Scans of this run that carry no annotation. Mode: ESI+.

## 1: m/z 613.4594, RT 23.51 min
* (335.2538;100)
* (109.1003;51)
* (337.2614;51)
* (595.4702;50)
* (261.2243;45)
* (95.0866;45)
* (259.2079;44)
* (333.2714;33)
* (121.0994;32)
* (347.2480;26)

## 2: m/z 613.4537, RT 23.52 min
* (335.2599;100)
* (337.2685;57)
* (261.2173;55)
* (333.2438;54)
* (595.4578;52)
* (109.1033;39)
* (67.0556;39)
* (259.2038;37)
* (123.1179;37)
* (133.1007;37)

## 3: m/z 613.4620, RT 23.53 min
* (335.2582;100)
* (261.2245;98)
* (595.4734;95)
* (149.1273;68)
* (109.0998;63)
* (596.4742;61)
* (333.2398;60)
* (95.0859;47)
* (336.2580;47)
* (259.2054;46)

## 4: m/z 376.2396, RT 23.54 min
* (302.1875;100)
* (292.2043;57)
* (293.2121;51)
* (276.1719;33)
* (321.6666;31)

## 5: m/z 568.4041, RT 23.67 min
* (476.3672;100)
* (338.2597;90)
* (119.0856;64)
* (173.1338;46)
* (145.1015;45)
* (133.1013;43)
* (185.1309;41)
* (477.3640;41)
* (171.1183;39)
* (430.3220;39)

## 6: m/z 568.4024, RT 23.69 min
* (338.2583;100)
* (476.3609;97)
* (145.1007;77)
* (133.1016;68)
* (119.0861;67)
* (175.1470;49)
* (197.1328;44)
* (121.1020;42)
* (159.1179;40)
* (209.1332;39)

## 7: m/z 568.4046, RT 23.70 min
* (338.2598;100)
* (119.0858;70)
* (476.3643;63)
* (145.1015;57)
* (133.1021;50)
* (175.1472;49)
* (159.1155;34)
* (171.1169;34)
* (339.2621;32)
* (430.3217;31)

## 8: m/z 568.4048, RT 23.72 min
* (338.2592;100)
* (145.1006;71)
* (476.3591;70)
* (119.0852;60)
* (133.0997;51)
* (135.1163;43)
* (430.3174;39)
* (197.1299;37)
* (171.1158;35)
* (185.1331;32)

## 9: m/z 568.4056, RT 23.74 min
* (338.2603;100)
* (476.3634;90)
* (119.0852;63)
* (121.1010;52)
* (135.1159;44)
* (430.3189;44)
* (133.1021;42)
* (145.1026;42)
* (159.1187;40)
* (175.1497;39)

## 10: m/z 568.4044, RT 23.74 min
* (338.2592;100)
* (476.3609;69)
* (145.1025;65)
* (119.0858;62)
* (175.1460;43)
* (121.1012;41)
* (430.3214;40)
* (133.1012;37)
* (209.1331;36)
* (147.1163;34)

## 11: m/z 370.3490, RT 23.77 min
* (62.0607;100)
* (95.0839;33)
* (353.3445;31)
* (85.1015;28)
* (352.3614;24)
* (71.0861;23)
* (109.1011;15)
* (97.0993;13)
* (67.0533;8)
* (83.0860;8)

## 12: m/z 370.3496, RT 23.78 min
* (62.0608;100)
* (85.1005;37)
* (353.3425;32)
* (95.0842;23)
* (71.0848;22)
* (352.3526;19)
* (81.0686;12)
* (99.1178;9)
* (85.1217;9)
* (97.1006;8)

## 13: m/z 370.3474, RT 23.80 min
* (62.0605;100)
* (71.0854;42)
* (85.0998;28)
* (95.0880;17)
* (353.3425;14)
* (83.0847;12)
* (352.3627;9)
* (67.0545;9)
* (354.3408;9)
* (111.1152;7)

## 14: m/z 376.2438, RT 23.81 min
* (302.1815;100)
* (292.1988;87)
* (293.1840;55)
* (209.1358;46)

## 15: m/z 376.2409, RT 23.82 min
* (302.1857;100)
* (292.2338;55)
* (294.1835;46)
* (293.1833;37)
* (209.1242;31)
* (275.1866;31)

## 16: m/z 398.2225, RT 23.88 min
* (338.3341;100)
* (109.0984;90)
* (288.3286;85)
* (135.1363;79)

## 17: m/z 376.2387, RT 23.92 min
* (293.1924;100)
* (302.1918;85)
* (279.0981;38)
* (294.2130;34)
* (209.1366;32)

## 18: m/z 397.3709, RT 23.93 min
* (338.3378;100)
* (339.3469;68)
* (161.1371;52)
* (149.1252;45)
* (123.1160;45)
* (147.1180;43)
* (370.1394;34)
* (87.0408;34)
* (275.2659;32)
* (217.2112;30)

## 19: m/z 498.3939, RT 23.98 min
* (295.2617;100)
* (169.1226;24)
* (296.2714;20)
* (187.1343;16)
* (239.2378;9)
* (376.2529;8)
* (151.1398;6)
* (191.1354;5)
* (188.1350;5)
* (240.2385;4)

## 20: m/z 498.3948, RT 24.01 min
* (295.2589;100)
* (296.2661;19)
* (169.1218;14)
* (151.1122;13)
* (187.1301;11)
* (133.1008;10)
* (239.2374;8)
* (188.1285;7)
* (297.2734;5)
* (376.2592;4)

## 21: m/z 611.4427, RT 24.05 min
* (259.2036;100)
* (241.2008;58)
* (333.2491;51)
* (109.1030;45)
* (93.0755;45)
* (261.2224;41)
* (337.2622;36)
* (593.4506;35)
* (159.1149;29)
* (335.2672;29)

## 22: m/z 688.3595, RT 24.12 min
* (329.1862;100)
* (670.3835;100)
* (671.3721;95)
* (681.5975;93)

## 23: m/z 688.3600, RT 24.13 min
* (670.3934;100)

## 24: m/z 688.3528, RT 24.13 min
* (670.4397;100)
* (670.3798;79)

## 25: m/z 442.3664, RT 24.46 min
* (151.1115;100)
* (133.1006;64)
* (109.1002;36)
* (187.1346;29)
* (239.2400;27)
* (169.1219;23)
* (123.1159;22)
* (81.0690;13)
* (134.1012;10)
* (152.1158;10)

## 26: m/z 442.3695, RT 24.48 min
* (151.1125;100)
* (133.1012;72)
* (239.2369;46)
* (169.1204;36)
* (109.1021;31)
* (187.1318;30)
* (95.0850;28)
* (81.0700;18)
* (123.1166;16)
* (85.1003;15)

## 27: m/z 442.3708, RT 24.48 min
* (151.1116;100)
* (133.1015;51)
* (187.1327;30)
* (109.1017;29)
* (169.1237;27)
* (239.2379;27)
* (123.1175;15)
* (95.0851;13)
* (85.1012;13)
* (152.1141;12)

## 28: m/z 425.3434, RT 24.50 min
* (151.1117;100)
* (133.1014;94)
* (109.1016;67)
* (95.0849;45)
* (187.1326;42)
* (85.1017;35)
* (81.0706;32)
* (169.1251;27)
* (239.2380;26)
* (71.0855;26)

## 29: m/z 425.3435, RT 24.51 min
* (151.1123;100)
* (133.1008;94)
* (109.0999;68)
* (95.0854;35)
* (71.0852;32)
* (81.0696;30)
* (85.1012;29)
* (169.1221;29)
* (187.1313;26)
* (239.2358;24)

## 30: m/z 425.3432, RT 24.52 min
* (133.1004;100)
* (151.1119;92)
* (109.1007;57)
* (95.0854;43)
* (71.0854;40)
* (169.1237;37)
* (85.1010;31)
* (107.0854;30)
* (81.0694;29)
* (123.1162;27)

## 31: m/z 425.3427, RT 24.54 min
* (133.1018;100)
* (151.1131;96)
* (109.1007;56)
* (169.1225;41)
* (85.1009;38)
* (71.0844;32)
* (81.0700;29)
* (187.1315;29)
* (123.1171;25)
* (95.0842;24)

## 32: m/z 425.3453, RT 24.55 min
* (133.1012;100)
* (151.1121;82)
* (109.1016;62)
* (169.1219;35)
* (71.0852;34)
* (95.0854;32)
* (187.1347;28)
* (239.2355;28)
* (85.1009;27)
* (81.0705;22)

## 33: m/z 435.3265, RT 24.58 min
* (179.1074;100)
* (133.1039;16)
* (161.0963;16)
* (135.1166;15)
* (180.1074;15)
* (121.0651;7)
* (93.0690;6)
* (107.0917;6)
* (109.1010;5)
* (91.0508;5)

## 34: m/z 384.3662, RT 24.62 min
* (62.0605;100)
* (367.3576;28)
* (85.1006;18)
* (71.0861;17)
* (95.0847;16)
* (366.3779;15)
* (81.0710;9)
* (97.0997;8)
* (109.0986;8)
* (368.3623;7)

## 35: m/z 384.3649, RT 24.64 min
* (62.0602;100)
* (367.3606;22)
* (85.1002;21)
* (71.0855;19)
* (366.3735;12)
* (95.0862;12)
* (109.1012;9)
* (368.3548;7)
* (83.0847;7)
* (81.0705;6)

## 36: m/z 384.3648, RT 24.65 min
* (62.0601;100)
* (367.3592;18)
* (71.0855;17)
* (85.1014;17)
* (95.0854;15)
* (366.3732;11)
* (83.0860;6)
* (67.0539;6)
* (81.0690;5)
* (97.1021;5)

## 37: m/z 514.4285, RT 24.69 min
* (187.1329;100)
* (151.1128;51)
* (169.1213;46)
* (133.1003;45)
* (293.2856;34)
* (109.0991;18)
* (188.1371;18)
* (479.4251;10)
* (480.3903;10)
* (107.0822;9)

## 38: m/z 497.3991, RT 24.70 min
* (187.1329;100)
* (151.1122;90)
* (169.1219;77)
* (133.1023;49)
* (85.0646;25)
* (293.2844;24)
* (109.1031;21)
* (275.2769;20)
* (123.1199;13)
* (188.1320;12)

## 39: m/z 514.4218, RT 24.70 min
* (187.1319;100)
* (151.1122;56)
* (169.1211;42)
* (293.2809;26)
* (133.1024;22)
* (109.1017;11)
* (188.1370;10)
* (81.0686;9)
* (91.0509;8)
* (85.0656;7)

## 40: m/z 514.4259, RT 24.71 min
* (187.1325;100)
* (151.1127;53)
* (169.1233;42)
* (293.2827;32)
* (133.1014;31)
* (109.1014;22)
* (188.1332;12)
* (85.0649;12)
* (152.1151;9)
* (170.1268;9)

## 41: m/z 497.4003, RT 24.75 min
* (187.1343;100)
* (151.1116;96)
* (133.1015;72)
* (169.1232;66)
* (109.1012;39)
* (293.2851;30)
* (85.0632;21)
* (107.0875;16)
* (275.2754;16)
* (188.1371;16)

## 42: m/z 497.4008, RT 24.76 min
* (187.1340;100)
* (151.1120;87)
* (169.1221;74)
* (133.1006;73)
* (293.2831;31)
* (85.0645;27)
* (109.1034;20)
* (97.0997;17)
* (107.0838;13)
* (275.2736;13)

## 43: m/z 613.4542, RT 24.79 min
* (335.2498;100)
* (595.4673;62)
* (259.2096;51)
* (173.1271;36)
* (337.2735;36)
* (123.1202;33)
* (271.2101;29)
* (308.2810;28)
* (136.1214;26)
* (473.3809;25)

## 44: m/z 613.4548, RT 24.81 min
* (333.2447;100)
* (595.4810;83)
* (335.2552;58)
* (133.0967;44)
* (596.4516;40)
* (543.3941;38)
* (187.1445;38)
* (137.1336;37)
* (109.1000;35)
* (259.2002;35)

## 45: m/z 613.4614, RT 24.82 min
* (595.4722;100)
* (260.2087;90)
* (337.2777;86)
* (335.2492;85)
* (121.1010;75)
* (433.2785;71)
* (261.2260;62)
* (336.2444;57)
* (334.2468;56)
* (596.4952;56)

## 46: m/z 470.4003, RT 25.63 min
* (151.1124;100)
* (133.1009;73)
* (169.1221;58)
* (187.1331;40)
* (267.2635;38)
* (109.1011;31)
* (123.1151;23)
* (81.0701;16)
* (95.0835;16)
* (91.0531;15)

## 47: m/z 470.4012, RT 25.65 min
* (151.1112;100)
* (133.1022;69)
* (187.1333;47)
* (169.1238;41)
* (267.2653;36)
* (109.1013;29)
* (81.0694;17)
* (95.0852;16)
* (97.1011;15)
* (85.0989;15)

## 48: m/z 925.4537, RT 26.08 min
* (925.4648;100)
* (923.4525;18)

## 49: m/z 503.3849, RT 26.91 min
* (377.2650;100)

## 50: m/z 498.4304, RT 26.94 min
* (151.1114;100)
* (133.1023;65)
* (187.1313;52)
* (169.1222;31)
* (295.2998;28)
* (95.0889;27)
* (67.0552;12)
* (152.1181;11)
* (481.4229;11)
* (85.1013;10)

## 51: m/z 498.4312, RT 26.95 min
* (151.1123;100)
* (133.1026;55)
* (187.1328;38)
* (169.1250;38)
* (109.1005;29)
* (295.2986;28)
* (97.1020;16)
* (71.0855;16)
* (152.1201;15)
* (107.0844;14)

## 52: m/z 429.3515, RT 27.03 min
* (165.0907;100)
* (205.1248;23)
* (163.1132;15)
* (219.1362;11)
* (177.0954;10)
* (71.0859;9)
* (95.0857;8)
* (191.1140;8)
* (149.1034;7)
* (177.1329;6)

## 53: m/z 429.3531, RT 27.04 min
* (165.0923;100)
* (177.0908;18)
* (163.1110;17)
* (219.1335;15)
* (205.1285;11)
* (247.1636;10)
* (233.1545;10)
* (71.0833;9)
* (95.0874;8)
* (191.1067;8)

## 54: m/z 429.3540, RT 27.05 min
* (165.0914;100)
* (166.0959;15)
* (149.0991;15)
* (219.1393;14)
* (191.1067;13)
* (205.1246;12)
* (177.0894;11)
* (163.1115;10)
* (71.0875;8)
* (233.1492;8)

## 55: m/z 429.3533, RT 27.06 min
* (165.0907;100)
* (163.1114;24)
* (71.0853;15)
* (205.1227;14)
* (166.0938;12)
* (149.0989;11)
* (177.0887;10)
* (219.1388;8)
* (95.0809;8)
* (85.1014;6)

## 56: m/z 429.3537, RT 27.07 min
* (165.0909;100)
* (205.1235;16)
* (149.0961;14)
* (163.1124;12)
* (166.0950;9)
* (177.0926;9)
* (219.1382;9)
* (191.1095;8)
* (85.1010;7)
* (247.1682;7)

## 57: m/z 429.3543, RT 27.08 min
* (165.0917;100)
* (163.1142;21)
* (191.1061;14)
* (205.1195;13)
* (149.0943;12)
* (71.0839;11)
* (166.0953;11)
* (219.1338;10)
* (177.0942;8)
* (233.1585;8)

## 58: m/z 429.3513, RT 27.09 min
* (165.0917;100)
* (205.1248;15)
* (163.1114;14)
* (166.0934;13)
* (219.1386;11)
* (177.0939;10)
* (71.0851;10)
* (191.1099;9)
* (149.0957;7)
* (85.0995;6)

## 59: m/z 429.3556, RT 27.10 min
* (165.0921;100)
* (205.1234;22)
* (163.1123;15)
* (191.1067;13)
* (219.1359;12)
* (166.0949;10)
* (177.0935;8)
* (85.1019;8)
* (303.2318;7)
* (261.1849;6)

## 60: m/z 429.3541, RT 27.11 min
* (165.0917;100)
* (177.0906;18)
* (191.1067;17)
* (163.1115;16)
* (205.1213;16)
* (71.0846;14)
* (219.1343;11)
* (149.0947;10)
* (233.1535;8)
* (166.0962;7)

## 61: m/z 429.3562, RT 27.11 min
* (165.0916;100)
* (163.1124;21)
* (205.1203;15)
* (219.1371;15)
* (191.1078;14)
* (177.0933;12)
* (71.0842;8)
* (149.0946;7)
* (166.0918;6)
* (85.1018;6)

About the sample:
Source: Eremophila complanata
MS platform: micrOTOF-Q II
Study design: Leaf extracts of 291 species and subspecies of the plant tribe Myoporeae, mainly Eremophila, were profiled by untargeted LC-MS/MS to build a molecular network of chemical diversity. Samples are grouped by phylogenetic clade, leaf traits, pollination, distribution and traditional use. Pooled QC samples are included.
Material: leaf extract
Setting: eremean
Phylogenetic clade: h14
Data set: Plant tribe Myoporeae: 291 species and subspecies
